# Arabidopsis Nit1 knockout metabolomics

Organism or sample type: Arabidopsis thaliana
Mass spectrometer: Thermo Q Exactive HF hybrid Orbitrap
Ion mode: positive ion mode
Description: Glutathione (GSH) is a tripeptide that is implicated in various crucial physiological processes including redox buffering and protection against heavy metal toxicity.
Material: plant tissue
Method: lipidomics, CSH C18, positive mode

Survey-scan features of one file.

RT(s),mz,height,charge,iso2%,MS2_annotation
23,158.0272,6.9e6,-,-,
23,196.0639,3.6e8,1,4,C6H14NO4S+
23,147.0764,6.3e7,1,-,C5H10N2O3 [M+H]+
23,130.0499,4.1e7,1,2,C5H8NO3+
23,595.1662,1.4e7,1,7,
23,414.1616,1.3e7,1,-,
23,399.1222,5.7e6,1,-,
23,252.1087,5.6e6,-,-,
23,234.0199,1.2e8,1,8,
23,311.1272,2.0e7,-,-,
23,225.0759,1.3e7,1,-,Sinapic acid; C11H12O5 [M+H]+
23,207.0653,1.2e7,1,-,C11H11O4+
23,579.1713,1.1e7,1,8,Kaempferitrin; C27H30O14 [M+H]+
23,314.0919,1.0e7,-,-,C11H16N5O4S+
23,218.0459,7.2e6,-,-,
24,425.0848,3.4e7,1,5,
24,358.0901,1.8e7,1,7,C16H17NNaO7+
24,337.0721,8.1e6,-,-,
24,143.0817,7.3e6,1,-,
24,558.2816,7.0e6,-,-,
24,136.0792,6.1e6,-,-,
24,404.1554,6.1e6,1,-,
24,829.2325,5.8e6,1,21,
24,631.1431,5.5e6,-,-,
24,139.9148,1.0e7,-,-,
24,271.9758,6.7e6,-,-,
24,277.1662,2.5e7,1,1,C14H21N4O2+
24,252.0457,9.1e6,1,8,
24,290.8475,7.8e6,-,-,
25,131.1292,1.9e8,1,-,C5H14N4 [M+H]+
25,132.1325,1.2e7,1,-,
25,184.0195,1.7e7,1,6,
25,175.1191,9.5e6,-,-,Arginine; C6H14N4O2 [M+H]+
25,146.0635,6.8e7,1,5,C6H12NOS+
25,163.1231,6.0e7,1,-,
26,160.0792,9.5e6,1,-,
27,457.1111,1.0e8,1,7,
27,425.1575,1.6e7,1,7,
27,409.1626,7.7e6,1,7,
27,436.1817,3.5e7,1,4,
27,130.1592,3.3e7,1,-,C8H20N+
27,188.1105,2.0e7,1,4,
27,155.1544,1.9e7,1,-,
27,160.0759,1.1e7,1,-,C10H10NO+
27,207.1382,9.0e6,1,-,
27,441.1371,2.8e7,1,4,
28,178.0357,4.0e8,1,10,C6H12NOS2+
28,202.1262,1.2e8,1,4,9-methanesulfinylnonanenitrile; C10H19NOS [M+H]+
28,223.0936,1.7e7,1,10,
28,374.0640,1.4e7,1,6,C16H17KNO7+
28,336.1081,1.2e7,1,-,C16H18NO7+
28,381.1660,5.6e6,1,-,
29,192.0514,9.8e7,1,9,C7H14NOS2+
29,197.1175,2.3e7,1,-,
29,186.2219,8.9e6,1,-,
30,206.0671,2.0e7,1,9,
30,244.1910,1.4e7,1,-,C13H26NO3+
30,226.1804,1.2e7,1,-,
31,171.1494,5.6e6,1,-,C9H19N2O+
32,220.0827,8.1e7,1,9,
32,265.1406,5.6e6,1,9,
33,228.1962,5.5e7,1,1,C13H26NO2+
33,273.2540,1.2e7,1,1,
33,250.1781,6.2e6,1,-,
35,234.0984,3.0e8,1,9,
35,279.1567,2.3e7,1,7,
38,263.0819,5.5e6,1,-,
41,432.2385,1.8e7,1,5,
41,460.2700,1.8e7,1,5,
41,415.2120,1.4e7,1,4,
44,341.2804,3.8e7,1,3,CUDA (internal standard); C19H36N2O3 [M+H]+
60,286.2744,1.3e7,1,2,
66,313.1438,1.0e7,1,2,C19H20O4 [M+H]+
66,358.2017,5.8e6,1,3,C21H28NO4+
69,269.2015,2.3e7,1,2,6PPD; C18H24N2 [M+H]+
72,399.2511,1.6e7,1,3,
72,301.1414,1.6e7,1,2,
72,205.0862,9.8e6,1,-,C12H13O3+
73,279.1594,6.0e7,1,2,
73,149.0235,3.7e7,1,1,C8H5O3+
73,324.2173,2.3e7,1,2,C18H30NO4+
75,466.2934,1.3e7,1,4,LPE 17:1; C22H44NO7P [M+H]+
75,395.2773,7.0e6,1,3,
100,402.3584,8.7e6,1,4,
101,375.2511,9.0e6,1,4,
103,510.3561,6.9e7,1,5,
103,532.3381,1.0e7,1,5,
113,502.3169,5.5e7,1,6,C29H44NO6+
113,530.3484,4.5e7,1,7,C31H48NO6+
113,485.2903,2.2e7,1,6,C29H41O6+
113,507.2722,9.7e6,1,6,
118,798.4927,8.2e6,1,14,
129,377.2667,1.1e7,1,4,
130,662.4403,6.0e6,1,7,C34H65NO9P+
130,149.0236,6.3e6,-,-,C8H5O3+
130,601.4256,2.8e7,1,10,C40H57O4+
130,583.4155,9.2e6,1,11,
137,583.4154,1.5e7,1,10,
137,601.4255,1.4e7,1,10,C40H57O4+
144,601.4255,5.0e7,1,10,C40H57O4+
144,583.4154,2.0e7,1,9,
144,600.4179,8.5e6,-,-,
144,565.4048,7.8e6,1,10,C40H53O2+
144,623.4079,7.3e6,1,11,C40H56NaO4+
145,800.5085,1.6e7,1,11,C42H75NO11P+
148,430.3897,8.2e6,1,4,
149,680.4875,6.0e6,1,9,
150,654.3330,3.3e7,1,8,
150,682.3646,1.6e7,1,9,
150,637.3063,1.2e7,1,9,
153,826.5244,1.1e7,1,-,
155,353.2666,5.6e7,1,3,
155,331.2846,1.1e7,1,3,
155,348.3113,7.7e6,1,3,MG 16:0; C19H38O4 [M+NH4]+
156,638.4401,1.7e7,1,7,C32H65NO9P+
156,149.0236,8.0e6,-,-,C8H5O3+
158,601.4258,5.5e7,1,10,C40H57O4+
158,784.4769,1.2e7,1,14,C41H71NO11P+
159,583.4154,5.7e6,1,10,C40H55O3+
170,228.1961,1.5e7,1,1,C13H26NO2+
170,431.3848,1.1e7,1,4,
170,226.1805,7.6e6,1,-,
170,408.3090,6.5e6,1,3,
173,601.4259,5.9e7,1,10,C40H57O4+
175,785.4822,1.4e7,1,13,
177,828.5400,2.6e7,1,14,
178,601.4260,7.8e7,1,10,C40H57O4+
178,431.3847,7.1e6,1,3,
178,244.1910,7.0e6,1,-,C13H26NO3+
178,226.1804,5.6e6,1,-,
179,228.1961,1.8e7,1,1,C13H26NO2+
179,783.4666,1.3e7,1,-,
180,149.0236,1.2e7,-,-,C8H5O3+
180,367.2823,2.4e7,1,3,
181,815.4929,6.5e6,1,15,
182,786.4921,4.4e7,1,12,C41H73NO11P+
182,808.4749,5.7e6,1,11,
183,785.4819,1.2e7,-,-,
184,601.4260,7.9e7,1,11,C40H57O4+
184,583.4152,7.5e6,1,-,
187,585.4309,3.4e7,1,9,Antheraxanthin; C40H56O3 [M+H]+
187,284.2951,1.3e7,1,-,
189,381.3003,3.3e7,1,3,C23H41O4+
190,416.3374,3.5e8,1,4,C23H46NO5+
190,421.2927,1.5e8,1,4,
190,339.2898,2.6e7,1,3,C21H39O3+
190,399.3109,1.3e7,1,4,C23H43O5+
190,783.4666,8.5e6,1,-,
190,149.0236,1.9e7,-,-,C8H5O3+
190,444.3688,9.1e6,1,5,
191,804.5400,2.9e7,1,13,
192,310.3109,6.7e6,1,-,
192,601.4260,5.9e7,1,10,C40H57O4+
194,796.5498,5.5e6,1,-,C44H78NO9P [M+H]+
194,585.4310,2.5e7,1,9,C40H57O3+
195,762.4928,8.6e7,1,12,C39H73NO11P+
195,784.4738,1.3e7,1,28,
196,359.3159,1.3e8,1,3,C21H43O4+
196,376.3426,1.2e8,1,3,MG 18:0; C21H42O4 [M+NH4]+
196,739.6071,3.3e7,1,12,
196,824.5528,5.7e6,1,19,
197,381.2979,3.7e8,1,3,
197,341.3054,2.6e7,1,3,C21H41O3+
197,611.4678,6.9e6,1,11,
197,808.5583,6.4e6,1,13,
197,813.5138,1.1e7,1,12,
197,788.5080,7.4e6,1,16,
198,149.0236,2.2e7,-,-,C8H5O3+
198,811.4981,9.3e6,1,-,
198,336.3265,6.9e6,1,-,C22H41NO [M+H]+
199,585.4311,3.1e7,1,10,C40H57O3+
199,817.4722,7.7e6,1,12,
206,789.5132,9.6e6,1,14,
206,551.4258,3.3e8,1,10,
206,279.1594,3.3e7,1,2,
206,568.4277,2.3e7,-,-,
206,569.4340,2.1e7,1,8,C40H57O2+
207,391.2848,4.8e8,1,4,
207,149.0236,7.7e7,1,-,C8H5O3+
207,436.3427,1.3e7,1,5,
207,613.4261,1.2e7,1,12,
207,478.3898,1.2e7,1,7,
207,567.4206,9.8e6,-,-,
207,413.2666,9.6e6,1,2,
208,371.3161,2.0e8,1,3,Di(2-ethylhexyl) adipate; C22H42O4 [M+H]+
208,388.3427,6.5e7,1,3,C22H42O4 [M+NH4]+
208,416.3739,1.7e7,1,4,
208,458.4210,6.3e6,1,-,
209,856.5254,6.6e7,1,17,
209,872.5295,1.4e7,1,15,
209,595.4728,1.2e7,1,9,C39H63O4+
209,585.4309,1.1e7,1,9,C40H57O3+
209,808.5534,1.0e7,1,21,
209,636.4608,8.6e6,1,11,C33H67NO8P+
210,338.3421,1.1e7,1,3,
211,736.5009,2.5e7,1,52,
211,741.4562,1.6e7,1,12,
212,368.4255,6.3e6,1,-,
213,772.4896,7.8e6,1,-,C42H72NO8P [M+Na]+
213,750.5080,1.0e8,1,11,C42H72NO8P [M+H]+
214,158.0272,1.1e7,-,-,
214,926.5854,2.0e8,1,19,
214,585.4524,2.3e7,1,8,C37H61O5+
215,931.5401,7.1e7,1,18,
215,149.0236,2.0e7,-,-,C8H5O3+
216,790.5241,2.4e7,1,14,
216,427.3576,5.6e6,1,-,C29H47O2+
217,845.5036,6.4e6,1,16,
217,774.5658,5.5e6,1,12,
218,351.2688,8.4e6,1,4,C25H35O+
218,312.3265,6.4e6,1,2,
219,767.4716,6.3e6,1,20,
220,675.6774,4.6e7,1,12,C44H87N2O2+
220,431.1792,1.4e7,1,3,
221,338.3421,2.2e8,1,3,C22H44NO+
221,360.3240,2.2e7,1,3,
221,149.0235,2.0e7,-,-,C8H5O3+
221,755.4713,1.3e7,1,13,
221,750.5159,1.1e7,1,14,
221,774.5650,5.7e6,1,13,
222,791.5286,6.2e6,1,13,
222,850.5966,6.2e6,1,17,
222,761.4974,5.5e6,1,-,
223,764.5241,8.4e6,1,12,C43H75NO8P+
223,429.3731,2.9e7,1,5,C29H49O2+
224,784.5499,6.4e6,1,11,C43H79NO9P+
224,858.5411,2.8e7,1,17,
224,186.0584,1.0e7,-,-,
225,149.0235,2.1e7,-,-,C8H5O3+
225,551.4255,6.5e7,1,9,
225,568.4281,1.7e7,1,11,
225,874.5451,1.3e7,1,16,PI 36:5; C45H77O13P [M+NH4]+
225,597.4884,1.2e7,1,11,
226,377.2843,1.0e7,1,3,
226,762.5119,6.4e6,1,-,
227,738.5164,3.0e7,1,54,
228,743.4716,3.1e7,1,12,
228,710.4769,1.2e7,1,11,C39H69NO8P+
230,752.5236,1.0e8,1,12,C42H75NO8P+
230,130.1592,1.2e7,1,-,C8H20N+
230,933.5557,3.1e7,1,18,
230,419.3159,1.3e7,1,5,
231,928.6003,4.1e7,1,18,
232,769.4854,4.9e7,1,14,
232,818.5549,1.1e7,1,12,
232,792.5652,9.1e6,1,-,
232,764.5320,3.5e9,1,14,
232,585.4518,4.8e8,1,9,C37H61O5+
232,335.2581,4.5e7,1,1,
232,307.2269,3.7e7,1,-,C19H31O3+
232,191.1293,3.4e7,2,-,
232,567.4413,2.5e7,1,10,C37H59O4+
232,191.1349,2.5e7,2,-,
232,191.3798,1.6e7,-,-,
232,747.5044,1.4e7,1,-,
232,191.3854,1.2e7,-,-,
234,551.4255,3.0e7,1,10,
235,778.5392,1.9e9,1,13,C44H76NO8P [M+H]+
235,194.6312,2.0e7,2,-,
235,194.6369,1.3e7,2,-,
235,194.8818,9.5e6,-,-,
235,194.8876,6.3e6,-,-,
236,954.6164,8.8e8,1,19,
236,613.4833,9.4e7,1,11,C39H65O5+
236,238.6495,9.2e6,2,-,
236,238.6572,6.0e6,2,-,
237,959.5715,2.0e7,1,20,
238,834.5409,1.2e8,1,16,
239,934.6414,7.6e6,1,20,
239,760.5135,4.2e8,1,11,
239,571.4729,3.0e8,1,-,C37H63O4+
239,743.4871,1.0e8,1,12,
239,740.5239,1.7e7,1,14,C41H75NO8P+
239,594.4735,1.2e7,1,-,
239,397.3834,1.2e7,1,4,
239,788.5459,7.2e6,1,-,
240,424.7939,5.9e6,2,-,
241,818.5554,1.3e7,1,-,
241,848.5810,8.5e6,1,21,C48H82NO9P [M+H]+
241,573.4876,7.8e7,1,9,
241,850.5453,6.0e7,1,13,PI 34:3; C43H77O13P [M+NH4]+
241,766.5387,3.3e7,1,11,
241,833.5187,2.9e7,-,-,
242,736.4926,8.2e7,1,11,PE 36:6; C41H70NO8P [M+H]+
242,784.5496,1.1e7,1,11,C43H79NO9P+
242,734.5217,6.8e6,1,-,
242,876.5610,5.5e6,1,17,
243,728.5239,5.6e7,1,10,C40H75NO8P+
244,391.2847,7.0e6,-,-,
244,904.6006,7.0e6,1,13,
244,160.0759,6.2e6,1,-,C10H10NO+
244,909.5564,5.8e6,1,18,
245,758.4979,1.0e7,1,-,
245,939.5498,6.5e6,1,41,
246,279.1594,3.3e7,1,-,
246,740.5320,3.0e7,1,15,
246,149.0235,2.4e7,1,-,C8H5O3+
246,745.4875,1.5e7,1,10,
246,130.1592,1.3e7,-,-,C8H20N+
246,186.0584,1.1e7,-,-,
246,205.0862,5.5e6,1,-,C12H13O3+
247,712.4926,3.0e7,1,11,C39H71NO8P+
247,403.7707,5.9e6,2,-,
247,806.5333,5.6e6,1,-,
249,728.5238,5.4e7,1,11,C40H75NO8P+
250,754.5395,2.9e8,1,13,
250,930.6162,4.1e7,1,19,
250,935.5718,1.1e7,1,17,
250,904.6001,5.6e6,1,15,
250,767.4849,5.6e6,1,-,C40H73NaO10P+
250,762.5289,8.5e7,1,16,PG 34:3; C40H73O10P [M+NH4]+
250,573.4885,7.0e7,1,9,
250,745.5030,2.1e7,1,14,C40H73O10P [M+H]+
251,794.5791,1.1e7,1,17,
252,335.2583,1.1e7,1,-,C21H35O3+
252,130.1592,9.8e6,-,-,C8H20N+
252,309.2427,7.7e6,1,-,C19H33O3+
252,766.5479,9.3e8,1,13,
252,587.4677,1.2e8,1,9,
252,771.5021,4.8e7,1,14,
252,569.4572,9.6e6,1,-,C37H61O4+
252,191.6333,9.5e6,2,-,
252,191.6390,6.3e6,-,-,
252,732.5632,5.6e7,1,12,C40H77NO10 [M+H]+
252,570.5101,1.3e7,1,7,C34H68NO5+
254,802.5347,6.5e6,1,-,C44H78NNaO8P+
254,780.5553,2.6e9,1,13,C44H78NO8P [M+H]+
254,195.1352,2.7e7,2,-,
254,195.1409,1.8e7,2,-,
254,195.3857,1.3e7,-,-,
254,195.3916,8.1e6,-,-,
254,474.4160,1.2e7,1,-,DG 24:0; C27H52O5 [M+NH4]+
255,956.6315,1.8e8,1,19,
255,616.4987,7.6e6,1,-,
257,836.5561,4.3e7,1,17,
257,335.2583,3.7e7,1,2,C21H35O3+
257,797.5179,1.6e7,1,17,
257,792.5633,1.9e9,1,14,
257,613.4832,2.6e8,1,11,C39H64O5 [M+H]+
257,198.1371,1.9e7,2,-,
257,198.1430,1.4e7,2,-,
257,595.4725,1.2e7,1,15,C39H63O4+
257,198.3877,9.6e6,-,-,
257,775.5373,9.0e6,1,19,
257,198.3936,6.8e6,-,-,
259,573.4884,2.2e8,1,-,
259,742.5394,5.5e7,1,10,C41H76NO8P [M+H]+
259,762.5290,2.3e8,1,12,PG 34:3; C40H73O10P [M+NH4]+
259,745.5026,6.2e7,1,11,C40H74O10P+
259,820.5956,1.1e7,1,13,
259,850.5971,1.0e7,1,-,
260,130.1592,9.0e6,-,-,C8H20N+
260,425.8016,5.4e6,2,-,
261,575.5038,1.0e8,1,9,
261,852.5607,7.7e7,1,14,PI 34:2; C43H79O13P [M+NH4]+
261,806.5703,5.2e7,1,14,C46H81NO8P+
261,835.5342,3.9e7,1,14,C43H79O13P [M+H]+
262,738.5082,3.8e8,1,12,PE 36:5; C41H72NO8P [M+H]+
262,768.5546,4.9e7,1,13,
262,982.6473,4.2e7,1,21,
263,754.5412,2.0e7,1,-,MGDG 33:4; C42H72O10 [M+NH4]+
263,987.6026,1.0e7,1,19,
264,730.5396,5.9e7,1,11,C40H77NO8P+
264,822.5653,5.7e6,1,18,C46H80NO9P [M+H]+
265,688.4924,1.7e7,1,10,C37H71NO8P+
265,760.5141,1.2e7,1,-,PS 34:2; C40H74NO10P [M+H]+
266,714.5081,2.2e7,1,12,C39H73NO8P+
266,149.0235,2.0e7,1,-,C8H5O3+
266,186.0584,1.0e7,1,5,
266,279.1594,2.9e7,1,-,
267,404.7784,9.2e6,2,-,
267,808.5498,8.3e6,1,14,
267,747.5029,7.3e6,1,12,
267,743.5509,6.8e6,1,6,
268,391.2848,6.1e6,-,-,
268,130.1592,1.3e7,-,-,C8H20N+
268,862.5723,6.4e6,1,18,
270,846.5869,1.1e7,1,63,
270,602.4789,9.4e6,1,10,DG 34:6; C37H60O5 [M+NH4]+
270,794.5708,9.2e6,1,14,C45H80NO8P [M+H]+
270,764.5448,5.8e7,1,12,PG 34:2; C40H75O10P [M+NH4]+
270,575.5044,5.3e7,1,8,
270,747.5191,1.5e7,1,11,C40H75O10P [M+H]+
272,601.5197,6.3e6,1,8,C39H69O4+
272,878.5775,5.5e6,1,14,
273,773.5181,2.3e7,1,12,
273,742.5481,2.8e7,1,13,
273,589.4836,2.6e7,1,-,C37H65O5+
273,778.5378,7.1e6,1,-,C42H78NO8P [M+Na]+
273,768.5625,2.3e8,1,14,
274,189.3859,1.0e7,-,-,
275,756.5553,2.2e9,1,13,C42H78NO8P [M+H]+
275,189.1353,2.3e7,2,-,
275,189.1407,1.6e7,2,-,
275,189.3914,7.3e6,-,-,
275,184.0736,5.9e6,-,-,C5H15NO4P+
276,932.6319,2.1e8,1,19,
276,591.4991,2.3e7,1,12,
276,335.2584,6.8e6,1,-,C21H35O3+
276,313.2740,5.9e6,1,-,C19H37O3+
